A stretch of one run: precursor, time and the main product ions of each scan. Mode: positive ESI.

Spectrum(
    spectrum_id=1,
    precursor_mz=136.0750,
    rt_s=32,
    masses=[86.0979, 91.0531, 118.0629, 118.8984, 119.0426, 134.1072, 136.0757],
    heights=[73, 385, 65, 71, 127, 71, 1000]
)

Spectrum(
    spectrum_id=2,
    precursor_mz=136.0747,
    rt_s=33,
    masses=[91.0562, 92.0554, 107.0505, 112.1486, 117.0379, 117.9275, 119.0511, 136.0750],
    heights=[157, 50, 52, 59, 41, 44, 218, 1000]
)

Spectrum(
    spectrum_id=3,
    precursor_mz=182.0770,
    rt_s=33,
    masses=[119.0481, 123.0432, 136.0750, 137.0792, 147.0436, 159.9673, 165.0543],
    heights=[198, 344, 1000, 96, 168, 72, 844]
)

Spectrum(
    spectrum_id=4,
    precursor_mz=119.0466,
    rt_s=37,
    masses=[79.0188, 90.9514, 91.0565, 119.0479],
    heights=[259, 176, 153, 1000]
)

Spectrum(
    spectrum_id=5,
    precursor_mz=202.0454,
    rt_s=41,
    masses=[84.0406, 90.0550, 125.0041, 126.0101, 140.9992, 146.0168, 155.8807, 156.0241, 158.0213, 186.0564],
    heights=[90, 171, 268, 961, 158, 94, 97, 132, 1000, 97]
)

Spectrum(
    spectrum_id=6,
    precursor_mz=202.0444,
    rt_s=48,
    masses=[84.0616, 132.9688, 140.0086, 141.0198, 142.0525, 144.0187, 156.9814, 158.0172, 158.0564, 191.0268],
    heights=[61, 57, 138, 66, 63, 54, 77, 1000, 108, 56]
)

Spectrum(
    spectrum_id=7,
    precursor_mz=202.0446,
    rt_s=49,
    masses=[87.0284, 96.9359, 138.0423, 140.0080, 140.0350, 147.1147, 153.0144, 158.0179, 184.9658, 202.0443],
    heights=[63, 50, 43, 52, 78, 41, 58, 1000, 45, 320]
)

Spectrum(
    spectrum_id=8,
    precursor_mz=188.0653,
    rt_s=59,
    masses=[80.0355, 105.9319, 119.9768, 123.0525, 126.0284, 127.0321, 144.0399, 145.0431, 145.9326, 188.0646],
    heights=[46, 48, 38, 225, 480, 76, 417, 38, 53, 1000]
)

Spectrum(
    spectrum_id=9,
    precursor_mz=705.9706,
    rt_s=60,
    masses=[82.9474, 288.9543, 392.2845, 442.3980, 496.9785, 510.7284, 622.0378, 644.0088, 645.0183, 705.9691],
    heights=[88, 101, 91, 111, 121, 111, 130, 1000, 98, 309]
)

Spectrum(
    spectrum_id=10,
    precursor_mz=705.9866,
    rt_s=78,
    masses=[274.9299, 284.9457, 393.9717, 395.1271, 434.9967, 465.9584, 487.8600, 520.8664, 644.0085, 705.9781],
    heights=[87, 100, 94, 84, 103, 106, 90, 103, 1000, 319]
)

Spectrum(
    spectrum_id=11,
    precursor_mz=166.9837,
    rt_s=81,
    masses=[120.0798, 121.0841],
    heights=[1000, 152]
)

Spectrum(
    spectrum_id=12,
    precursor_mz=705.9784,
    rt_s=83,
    masses=[83.0667, 207.9553, 290.0077, 328.6628, 390.2919, 551.3818, 622.0470, 644.0100, 644.8936, 705.9818],
    heights=[91, 84, 89, 114, 76, 73, 109, 1000, 81, 268]
)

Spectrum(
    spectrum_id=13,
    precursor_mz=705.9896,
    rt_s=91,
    masses=[349.8857, 516.1243, 574.9841, 602.0273, 622.0143, 643.0027, 644.0012, 645.0310, 659.0925, 705.9837],
    heights=[110, 90, 107, 107, 164, 141, 1000, 141, 87, 304]
)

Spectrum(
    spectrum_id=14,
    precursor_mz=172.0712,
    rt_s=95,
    masses=[82.0507, 84.9608, 102.9704, 125.9852, 128.0465, 130.0448, 136.9327, 143.9960, 162.0067, 172.0729],
    heights=[60, 160, 83, 111, 468, 41, 38, 131, 38, 1000]
)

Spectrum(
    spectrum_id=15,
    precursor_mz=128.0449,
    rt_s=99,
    masses=[103.9704, 116.9673, 128.0446],
    heights=[52, 70, 1000]
)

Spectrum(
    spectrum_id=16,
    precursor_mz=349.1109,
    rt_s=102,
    masses=[95.0094, 113.0199, 126.0774, 128.0466, 131.0339, 141.0260, 172.0734, 173.0670, 278.9542, 349.1078],
    heights=[72, 148, 109, 575, 69, 90, 1000, 101, 93, 308]
)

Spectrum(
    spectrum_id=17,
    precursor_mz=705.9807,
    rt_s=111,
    masses=[86.0919, 144.9651, 247.9852, 487.9463, 593.1176, 602.0195, 603.0319, 644.0073, 645.0120, 705.9810],
    heights=[110, 103, 110, 135, 116, 126, 165, 1000, 190, 123]
)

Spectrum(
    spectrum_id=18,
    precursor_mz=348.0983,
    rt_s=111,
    masses=[126.0780, 128.0453, 129.0472, 154.9427, 157.1201, 172.0702, 173.0712, 179.0786, 191.9922, 348.1022],
    heights=[144, 296, 43, 36, 36, 570, 64, 37, 43, 1000]
)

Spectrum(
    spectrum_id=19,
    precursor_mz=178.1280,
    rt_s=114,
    masses=[84.9570, 112.9921, 118.0890, 119.0488, 131.0016, 137.9197, 146.9641, 158.9699, 159.1460, 167.0220],
    heights=[353, 225, 245, 1000, 784, 235, 235, 333, 265, 607]
)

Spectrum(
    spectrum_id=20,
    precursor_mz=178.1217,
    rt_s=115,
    masses=[96.9344, 97.9882, 108.9853, 119.0467, 120.0506, 136.9315, 149.0093, 151.1216, 178.1205],
    heights=[77, 119, 55, 290, 123, 77, 52, 52, 1000]
)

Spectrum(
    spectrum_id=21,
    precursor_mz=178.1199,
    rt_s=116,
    masses=[114.9761, 119.0509, 131.0038, 137.0098, 138.9611, 149.0114, 158.9560, 161.0705, 168.9156, 178.1215],
    heights=[52, 213, 108, 50, 41, 99, 77, 50, 46, 1000]
)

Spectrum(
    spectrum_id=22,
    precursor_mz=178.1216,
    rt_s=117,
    masses=[84.9544, 119.0460, 131.0014, 132.0025, 136.0042, 149.0126, 166.9863, 178.1232],
    heights=[54, 88, 65, 34, 47, 182, 61, 1000]
)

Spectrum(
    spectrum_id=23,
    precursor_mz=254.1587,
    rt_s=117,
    masses=[125.0700, 140.0176, 168.9251, 169.0355, 195.1134, 196.1195, 228.2403, 237.1300, 237.2340, 254.1611],
    heights=[71, 61, 64, 56, 214, 125, 66, 163, 56, 1000]
)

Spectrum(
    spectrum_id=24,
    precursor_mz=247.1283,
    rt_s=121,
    masses=[86.0947, 128.1124, 132.1011, 155.0111, 155.1154, 187.0841, 201.1247, 202.1242, 204.9215, 247.1278],
    heights=[197, 96, 604, 66, 74, 66, 604, 159, 108, 1000]
)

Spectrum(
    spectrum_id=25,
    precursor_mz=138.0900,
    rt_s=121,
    masses=[109.0189, 120.0469, 138.0903],
    heights=[102, 47, 1000]
)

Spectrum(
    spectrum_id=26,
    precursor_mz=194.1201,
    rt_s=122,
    masses=[84.0792, 130.9976, 133.0073, 135.0435, 136.0456, 159.0777, 168.0426, 170.9509, 175.0071, 194.1163],
    heights=[84, 81, 93, 172, 75, 78, 81, 87, 78, 1000]
)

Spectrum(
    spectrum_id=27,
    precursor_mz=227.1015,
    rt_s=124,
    masses=[84.0426, 116.0696, 180.9445, 181.0996, 184.9597, 204.9613, 205.9660, 209.0362, 209.0963, 227.1007],
    heights=[65, 527, 69, 76, 63, 72, 63, 106, 80, 1000]
)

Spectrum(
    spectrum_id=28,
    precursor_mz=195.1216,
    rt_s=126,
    masses=[89.0586, 110.0717, 116.9313, 129.0608, 133.0834, 135.0427, 136.0522, 151.0999, 163.0526, 190.9640],
    heights=[435, 161, 202, 202, 605, 1000, 266, 129, 226, 161]
)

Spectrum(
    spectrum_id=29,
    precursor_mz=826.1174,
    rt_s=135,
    masses=[146.0603, 188.0703, 205.0974, 206.1029, 329.9579, 475.9941, 540.0007, 558.0182, 622.0293, 623.0333],
    heights=[60, 263, 457, 108, 48, 49, 66, 81, 1000, 201]
)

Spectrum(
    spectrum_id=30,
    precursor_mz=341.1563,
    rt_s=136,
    masses=[135.0557, 177.0776, 181.0625, 218.0918, 220.1043, 236.1017, 240.1072, 282.1084, 324.1240, 341.1554],
    heights=[79, 71, 135, 239, 69, 195, 137, 414, 90, 1000]
)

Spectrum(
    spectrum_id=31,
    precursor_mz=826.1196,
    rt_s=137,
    masses=[146.0583, 188.0695, 205.0975, 206.0988, 540.0049, 558.0186, 622.0308, 623.0338],
    heights=[69, 281, 220, 46, 76, 47, 1000, 131]
)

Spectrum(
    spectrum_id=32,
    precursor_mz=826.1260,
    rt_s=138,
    masses=[146.0605, 188.0699, 205.0960, 206.1009, 455.9913, 540.0035, 558.0186, 622.0269, 623.0300],
    heights=[48, 218, 226, 44, 50, 61, 42, 1000, 148]
)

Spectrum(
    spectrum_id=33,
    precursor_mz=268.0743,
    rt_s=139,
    masses=[88.0384, 126.0108, 147.9866, 150.0098, 180.0377, 181.0117, 181.0449, 182.0439, 253.1278, 268.0760],
    heights=[92, 88, 84, 74, 102, 80, 1000, 114, 74, 471]
)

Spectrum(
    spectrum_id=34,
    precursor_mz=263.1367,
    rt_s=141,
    masses=[86.0988, 261.1326, 263.1358],
    heights=[53, 1000, 402]
)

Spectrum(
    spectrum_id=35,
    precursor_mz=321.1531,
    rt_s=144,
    masses=[117.0246, 139.0354, 170.0227, 196.0708, 228.9793, 278.8785, 279.1302, 303.1416, 304.1418, 321.1544],
    heights=[85, 79, 104, 79, 110, 94, 98, 808, 131, 1000]
)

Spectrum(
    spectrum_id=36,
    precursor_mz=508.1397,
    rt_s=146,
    masses=[136.0738, 151.0982, 168.1031, 180.0480, 198.0564, 311.0923, 332.1046, 446.9440, 506.2511, 508.1363],
    heights=[258, 351, 207, 280, 1000, 122, 272, 95, 111, 693]
)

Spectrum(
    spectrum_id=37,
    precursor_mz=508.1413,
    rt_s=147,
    masses=[135.0555, 136.0740, 138.0809, 168.0966, 180.0434, 198.0579, 311.0849, 312.0967, 332.1052, 341.0536],
    heights=[168, 142, 86, 170, 97, 1000, 178, 101, 99, 90]
)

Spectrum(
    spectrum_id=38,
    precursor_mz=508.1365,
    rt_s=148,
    masses=[135.0534, 136.0763, 151.0959, 168.1012, 180.0478, 197.9935, 198.0584, 215.0417, 308.9115, 508.1391],
    heights=[304, 132, 325, 95, 233, 87, 1000, 93, 90, 167]
)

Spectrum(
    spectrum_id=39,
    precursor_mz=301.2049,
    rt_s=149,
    masses=[89.0589, 133.0852, 177.1119, 283.1742, 284.1794],
    heights=[288, 248, 147, 1000, 125]
)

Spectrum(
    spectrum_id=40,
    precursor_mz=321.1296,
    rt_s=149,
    masses=[107.0710, 156.1386, 162.0853, 183.0979, 240.0768, 261.1360, 303.1388, 304.8915, 319.1356, 321.1323],
    heights=[73, 50, 54, 50, 52, 68, 54, 52, 984, 1000]
)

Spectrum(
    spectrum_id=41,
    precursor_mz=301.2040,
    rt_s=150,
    masses=[89.0587, 133.0852, 177.1116, 283.1749, 284.1783],
    heights=[309, 258, 130, 1000, 133]
)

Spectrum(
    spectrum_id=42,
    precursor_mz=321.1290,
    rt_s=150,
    masses=[261.1287, 319.1367, 321.1313],
    heights=[94, 1000, 219]
)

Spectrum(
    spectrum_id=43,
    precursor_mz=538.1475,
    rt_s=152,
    masses=[151.0992, 165.0647, 168.1000, 198.0590, 266.0940, 267.0993, 282.1223, 346.0848, 362.1196, 538.1503],
    heights=[147, 126, 312, 1000, 193, 205, 142, 406, 176, 271]
)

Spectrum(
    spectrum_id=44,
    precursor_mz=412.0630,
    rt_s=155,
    masses=[136.0748, 137.0829, 165.0662, 168.0486, 179.1127, 332.1040, 333.0866, 348.2114, 348.8151, 412.0597],
    heights=[243, 317, 479, 204, 130, 754, 92, 101, 92, 1000]
)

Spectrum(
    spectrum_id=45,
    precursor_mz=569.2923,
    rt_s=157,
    masses=[196.1327, 230.1392, 245.1846, 323.1958, 324.1992, 353.2047, 371.2186, 389.2311, 533.2724, 551.2831],
    heights=[492, 252, 492, 1000, 252, 255, 432, 134, 899, 376]
)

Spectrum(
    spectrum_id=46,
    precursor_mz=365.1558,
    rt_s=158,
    masses=[119.1608, 165.1256, 207.0615, 213.0913, 247.0883, 263.9995, 305.1591, 346.1498, 363.1650, 365.1562],
    heights=[25, 21, 31, 15, 16, 24, 40, 15, 310, 1000]
)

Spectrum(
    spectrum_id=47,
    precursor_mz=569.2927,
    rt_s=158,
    masses=[196.1316, 245.1827, 323.1964, 353.2089, 354.2076, 389.2341, 533.2722, 534.2803, 551.2841, 569.2918],
    heights=[234, 117, 1000, 312, 101, 105, 533, 98, 414, 379]
)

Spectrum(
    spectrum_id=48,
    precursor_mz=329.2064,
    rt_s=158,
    masses=[89.0589, 90.0627, 133.0850, 134.0880, 177.1118, 221.1384, 239.1479, 283.1727, 327.2012, 329.2056],
    heights=[1000, 76, 926, 58, 349, 63, 60, 65, 780, 46]
)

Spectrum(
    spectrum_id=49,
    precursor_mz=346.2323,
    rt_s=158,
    masses=[89.0589, 133.0850, 134.0900, 177.1115, 327.2006, 328.2046, 329.2060, 344.2320],
    heights=[345, 364, 49, 171, 1000, 274, 48, 53]
)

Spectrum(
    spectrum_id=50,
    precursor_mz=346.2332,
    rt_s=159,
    masses=[89.0589, 133.0844, 134.0897, 177.1115, 283.1731, 327.2010, 328.2053, 329.2065, 344.2241],
    heights=[513, 397, 54, 161, 47, 1000, 272, 41, 56]
)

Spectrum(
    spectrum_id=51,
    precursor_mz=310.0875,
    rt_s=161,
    masses=[88.0370, 97.0826, 106.0512, 124.9532, 130.0483, 148.0615, 181.0422, 182.0458, 200.0597, 215.0771],
    heights=[122, 60, 71, 58, 200, 62, 1000, 71, 73, 60]
)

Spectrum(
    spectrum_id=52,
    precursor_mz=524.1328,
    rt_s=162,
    masses=[135.0570, 150.0916, 151.0976, 166.0859, 168.1013, 181.0049, 284.1399, 348.1014, 349.1058, 524.1342],
    heights=[60, 137, 76, 94, 138, 73, 193, 444, 91, 1000]
)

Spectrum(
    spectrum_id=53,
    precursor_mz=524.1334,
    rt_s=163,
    masses=[120.0797, 135.0520, 150.0900, 166.0870, 284.1409, 346.1223, 348.1021, 349.1036, 522.1498, 524.1360],
    heights=[118, 154, 196, 116, 300, 200, 561, 117, 205, 1000]
)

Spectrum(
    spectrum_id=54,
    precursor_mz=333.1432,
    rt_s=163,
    masses=[130.0632, 185.1048, 188.0712, 227.1215, 228.1231, 273.1231, 274.1075, 300.1149, 315.1350, 333.1480],
    heights=[172, 138, 147, 215, 166, 874, 414, 138, 310, 1000]
)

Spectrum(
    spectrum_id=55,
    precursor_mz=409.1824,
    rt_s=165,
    masses=[180.0428, 230.1378, 291.1323, 323.1978, 371.2224, 388.1844, 403.0444, 407.0934, 407.1867, 409.1836],
    heights=[18, 46, 18, 28, 46, 18, 28, 23, 156, 1000]
)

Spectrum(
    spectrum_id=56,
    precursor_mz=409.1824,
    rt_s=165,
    masses=[230.1441, 349.1828, 372.2312, 407.1891, 409.1841],
    heights=[29, 70, 35, 606, 1000]
)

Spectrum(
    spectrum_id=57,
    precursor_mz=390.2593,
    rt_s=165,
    masses=[89.0589, 133.0856, 177.1118, 221.1378, 371.2278, 372.2309, 373.2338, 388.2545],
    heights=[348, 320, 171, 50, 1000, 217, 47, 176]
)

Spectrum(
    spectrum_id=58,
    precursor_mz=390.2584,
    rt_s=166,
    masses=[89.0586, 133.0858, 177.1123, 221.1358, 327.2010, 371.2274, 372.2306, 388.2546],
    heights=[336, 413, 205, 41, 42, 1000, 234, 153]
)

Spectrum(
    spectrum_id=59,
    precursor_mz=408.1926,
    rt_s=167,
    masses=[149.0720, 153.0786, 212.1280, 323.1943, 349.1826, 350.1859, 364.0981, 389.0768, 389.2291, 408.1915],
    heights=[28, 25, 25, 27, 438, 66, 26, 25, 42, 1000]
)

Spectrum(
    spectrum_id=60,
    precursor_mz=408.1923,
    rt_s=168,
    masses=[86.0984, 129.9706, 212.1232, 230.1378, 300.1366, 349.1838, 350.1873, 389.2234, 390.2390, 408.1919],
    heights=[84, 68, 94, 111, 87, 345, 86, 77, 63, 1000]
)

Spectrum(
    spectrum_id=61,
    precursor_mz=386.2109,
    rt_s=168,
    masses=[89.0585, 103.0373, 107.0678, 133.0847, 177.1125, 195.1200, 221.1364, 245.1501, 371.2244, 372.2305],
    heights=[435, 166, 95, 363, 235, 53, 53, 48, 1000, 53]
)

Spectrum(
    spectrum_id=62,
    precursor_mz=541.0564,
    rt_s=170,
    masses=[156.0109, 271.0323, 272.0331, 273.0278],
    heights=[501, 1000, 133, 72]
)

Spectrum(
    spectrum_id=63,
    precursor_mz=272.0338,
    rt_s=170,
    masses=[92.0486, 108.0433, 116.0268, 156.0109, 157.0135, 158.0074, 272.0343],
    heights=[116, 135, 51, 1000, 71, 52, 74]
)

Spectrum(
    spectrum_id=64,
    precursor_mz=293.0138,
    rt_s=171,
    masses=[155.9773, 160.0815, 182.0432, 188.0663, 191.0757, 202.1051, 259.1151, 261.0449, 278.0592, 293.0120],
    heights=[61, 47, 59, 45, 61, 140, 57, 53, 57, 1000]
)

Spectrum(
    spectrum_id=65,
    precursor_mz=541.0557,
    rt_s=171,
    masses=[108.0431, 156.0107, 157.0091, 271.0320, 272.0328, 273.0261],
    heights=[41, 434, 41, 1000, 133, 100]
)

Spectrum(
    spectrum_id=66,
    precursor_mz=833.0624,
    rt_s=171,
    masses=[293.0139, 294.0146, 295.0121, 311.0211, 563.0433],
    heights=[1000, 129, 88, 57, 135]
)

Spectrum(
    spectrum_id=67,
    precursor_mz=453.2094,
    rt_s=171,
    masses=[189.0108, 207.0485, 313.0874, 329.1404, 374.1784, 375.1678, 393.2077, 397.3176, 451.2147, 453.2110],
    heights=[15, 15, 13, 13, 13, 19, 15, 18, 168, 1000]
)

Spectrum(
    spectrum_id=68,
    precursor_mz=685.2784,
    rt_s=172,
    masses=[89.0592, 133.0836, 156.0103, 177.1139, 271.0339, 371.2268, 415.2522, 416.2128, 416.2563, 417.2673],
    heights=[142, 238, 94, 131, 100, 43, 1000, 44, 254, 42]
)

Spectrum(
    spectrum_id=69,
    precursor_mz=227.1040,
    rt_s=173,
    masses=[145.0154, 153.1145, 161.0649, 183.0772, 184.0776, 189.0451, 192.1110, 205.0941, 211.0446, 227.1036],
    heights=[56, 22, 135, 82, 24, 55, 20, 114, 19, 1000]
)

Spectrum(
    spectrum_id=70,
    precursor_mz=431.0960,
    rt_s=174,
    masses=[89.0587, 103.0375, 133.0838, 177.1098, 199.0733, 255.0648, 256.0700, 415.2552, 416.2574, 431.0930],
    heights=[294, 67, 322, 164, 83, 969, 98, 1000, 128, 133]
)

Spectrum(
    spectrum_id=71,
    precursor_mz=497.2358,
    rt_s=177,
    masses=[177.0537, 290.1512, 301.1130, 319.1365, 456.0253, 460.1316, 478.1374, 495.1867, 495.2409, 497.2352],
    heights=[13, 19, 15, 20, 14, 28, 21, 14, 101, 1000]
)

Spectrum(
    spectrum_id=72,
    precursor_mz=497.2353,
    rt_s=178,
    masses=[437.2372, 495.2415, 497.2378],
    heights=[105, 1000, 499]
)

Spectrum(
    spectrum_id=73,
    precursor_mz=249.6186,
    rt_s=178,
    masses=[145.0169, 161.0657, 174.0732, 183.0729, 189.0452, 189.0704, 205.0878, 207.0521, 227.1041, 233.0725],
    heights=[373, 238, 133, 222, 355, 148, 210, 290, 1000, 244]
)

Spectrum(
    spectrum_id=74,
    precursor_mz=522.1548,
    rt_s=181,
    masses=[89.0589, 133.0850, 177.1113, 198.0578, 221.1377, 325.1022, 346.1204, 503.3048, 504.3091, 520.3328],
    heights=[264, 396, 173, 79, 69, 98, 66, 990, 225, 1000]
)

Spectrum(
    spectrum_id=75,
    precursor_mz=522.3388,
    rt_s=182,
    masses=[89.0588, 133.0852, 177.1115, 221.1380, 346.1206, 503.3061, 504.3088, 505.3107, 520.3327, 522.3390],
    heights=[300, 353, 197, 53, 57, 1000, 214, 45, 967, 45]
)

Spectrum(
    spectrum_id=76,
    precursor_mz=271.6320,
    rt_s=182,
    masses=[156.0105, 161.0653, 189.0453, 196.0850, 205.0903, 218.0974, 227.1008, 233.0674, 249.1167, 251.0795],
    heights=[318, 350, 251, 264, 225, 228, 519, 318, 1000, 285]
)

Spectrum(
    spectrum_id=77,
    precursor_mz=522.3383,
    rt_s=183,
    masses=[89.0588, 133.0853, 177.1113, 182.0641, 221.1383, 346.1212, 503.3060, 504.3106, 505.3134, 520.3326],
    heights=[430, 447, 236, 53, 60, 195, 1000, 202, 58, 949]
)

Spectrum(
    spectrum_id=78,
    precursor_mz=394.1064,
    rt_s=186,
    masses=[149.0711, 195.0187, 254.0927, 268.1130, 279.0995, 312.1319, 313.1367, 376.0976, 377.0916, 394.1065],
    heights=[268, 174, 187, 95, 452, 416, 153, 507, 180, 1000]
)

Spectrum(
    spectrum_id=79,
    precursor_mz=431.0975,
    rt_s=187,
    masses=[199.0737, 255.0639, 256.0674, 257.0721, 431.0959],
    heights=[47, 1000, 142, 42, 245]
)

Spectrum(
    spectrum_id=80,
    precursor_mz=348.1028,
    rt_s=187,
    masses=[118.0716, 150.0945, 151.1016, 160.0450, 163.0081, 166.0830, 168.1021, 225.0085, 249.1112, 348.1002],
    heights=[90, 110, 145, 328, 87, 131, 253, 87, 87, 1000]
)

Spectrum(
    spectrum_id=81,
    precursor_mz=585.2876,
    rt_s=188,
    masses=[525.2824, 583.2917, 585.2881],
    heights=[117, 800, 1000]
)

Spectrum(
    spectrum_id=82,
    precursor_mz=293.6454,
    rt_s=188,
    masses=[145.0169, 182.7893, 183.0759, 189.0423, 196.0848, 233.0713, 234.0723, 249.1178, 251.0799, 271.1299],
    heights=[255, 145, 172, 160, 308, 386, 234, 543, 519, 1000]
)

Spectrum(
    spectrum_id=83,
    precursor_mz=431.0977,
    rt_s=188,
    masses=[113.0607, 175.1134, 189.0511, 212.1309, 255.0633, 256.0745, 257.0632, 413.2428, 415.2418, 431.0920],
    heights=[83, 76, 86, 90, 1000, 102, 81, 98, 95, 379]
)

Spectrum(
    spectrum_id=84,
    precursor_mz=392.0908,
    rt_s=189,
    masses=[136.0740, 137.0840, 149.0697, 195.0209, 254.0960, 269.1123, 284.1343, 310.1163, 348.1028, 392.0899],
    heights=[173, 138, 306, 234, 79, 79, 108, 283, 199, 1000]
)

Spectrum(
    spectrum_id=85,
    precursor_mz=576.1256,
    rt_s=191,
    masses=[89.0584, 103.0380, 114.9466, 133.0862, 147.1002, 243.1132, 400.0934, 401.0999, 561.3090, 562.3170],
    heights=[228, 657, 129, 277, 168, 149, 1000, 205, 214, 139]
)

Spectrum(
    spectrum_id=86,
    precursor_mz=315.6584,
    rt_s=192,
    masses=[168.0491, 189.0427, 196.0839, 207.0537, 233.0659, 240.1130, 251.0813, 277.0959, 293.1413, 315.6593],
    heights=[176, 194, 107, 150, 141, 155, 137, 288, 250, 1000]
)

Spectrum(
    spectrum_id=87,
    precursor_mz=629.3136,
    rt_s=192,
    masses=[569.3160, 627.3218, 629.3146],
    heights=[96, 1000, 806]
)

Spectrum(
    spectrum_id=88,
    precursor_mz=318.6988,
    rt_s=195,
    masses=[89.0585, 102.0668, 133.0848, 155.0998, 177.1127, 241.0971, 256.0953, 283.1071, 301.1190, 302.1067],
    heights=[1000, 305, 715, 292, 352, 313, 284, 423, 372, 261]
)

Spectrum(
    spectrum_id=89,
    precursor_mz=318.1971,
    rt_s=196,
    masses=[80.0539, 89.0589, 102.0674, 124.0803, 133.0847, 146.0938, 155.0983, 177.1117, 283.1083, 301.1158],
    heights=[227, 1000, 160, 216, 579, 199, 193, 255, 165, 198]
)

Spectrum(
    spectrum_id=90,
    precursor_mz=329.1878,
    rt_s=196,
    masses=[89.0589, 122.0256, 133.0870, 144.0765, 165.0924, 166.0911, 177.1129, 188.1041, 189.0910, 207.1017],
    heights=[1000, 133, 545, 140, 312, 318, 285, 337, 195, 198]
)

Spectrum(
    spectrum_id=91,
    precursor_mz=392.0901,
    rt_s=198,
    masses=[150.0567, 195.0208, 198.0743, 207.0613, 314.1088, 328.1331, 337.6813, 360.1890, 370.1684, 392.0881],
    heights=[178, 153, 184, 131, 140, 137, 131, 126, 216, 1000]
)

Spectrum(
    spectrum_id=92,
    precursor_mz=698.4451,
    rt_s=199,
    masses=[89.0594, 133.0846, 177.1107, 679.4081, 680.4116, 696.4377, 698.4450],
    heights=[284, 255, 94, 250, 76, 1000, 108]
)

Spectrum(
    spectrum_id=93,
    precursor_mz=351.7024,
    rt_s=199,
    masses=[89.0583, 125.0785, 133.0831, 144.0767, 166.0907, 177.1167, 188.1031, 210.1174, 221.1324, 232.1280],
    heights=[1000, 106, 708, 604, 568, 172, 408, 120, 82, 117]
)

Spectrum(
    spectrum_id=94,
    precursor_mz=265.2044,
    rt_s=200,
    masses=[79.0518, 125.0965, 198.1552, 206.1718, 207.1606, 213.1611, 226.1841, 235.1755, 244.1782, 265.2051],
    heights=[26, 37, 91, 50, 88, 30, 31, 213, 227, 1000]
)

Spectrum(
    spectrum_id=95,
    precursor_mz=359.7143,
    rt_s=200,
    masses=[89.0587, 133.0862, 144.0730, 166.0870, 177.1133, 188.1018, 210.1124, 232.1255, 254.1452, 351.1997],
    heights=[1000, 536, 301, 294, 429, 235, 256, 405, 266, 394]
)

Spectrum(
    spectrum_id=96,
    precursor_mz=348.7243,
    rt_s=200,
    masses=[80.0543, 89.0580, 124.0809, 133.0862, 155.0989, 166.0891, 177.1129, 243.1497, 265.1609, 347.1750],
    heights=[217, 755, 376, 1000, 363, 189, 792, 230, 236, 205]
)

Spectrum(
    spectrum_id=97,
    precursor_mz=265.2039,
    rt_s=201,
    masses=[88.0739, 112.1119, 198.1551, 207.1611, 221.0096, 226.1523, 235.1752, 244.1796, 265.2032],
    heights=[38, 21, 44, 72, 15, 16, 114, 366, 1000]
)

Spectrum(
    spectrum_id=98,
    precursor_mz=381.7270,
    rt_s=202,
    masses=[89.0592, 133.0846, 144.0753, 166.0898, 177.1126, 188.1025, 210.1167, 232.1287, 373.2101, 373.7138],
    heights=[1000, 984, 832, 846, 363, 615, 521, 208, 821, 346]
)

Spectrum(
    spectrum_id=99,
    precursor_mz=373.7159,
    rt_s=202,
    masses=[89.0582, 90.0629, 133.0846, 144.0767, 166.0888, 177.1111, 188.1021, 210.1167, 221.1396, 283.1739],
    heights=[1000, 104, 604, 482, 577, 243, 189, 181, 96, 77]
)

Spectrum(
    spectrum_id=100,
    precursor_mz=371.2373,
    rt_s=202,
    masses=[80.0550, 89.0587, 102.0666, 133.0849, 144.0745, 155.0966, 166.0912, 177.1118, 199.1242, 221.1396],
    heights=[161, 1000, 301, 634, 149, 184, 141, 290, 113, 104]
)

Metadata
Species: Homo sapiens
Acquired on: maXis
Study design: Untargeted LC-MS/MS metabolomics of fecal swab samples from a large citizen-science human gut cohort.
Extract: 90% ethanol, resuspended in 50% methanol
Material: feces
Clinical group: unhealthy (not otherwise specified)
Project: AmericanGut3K dataset
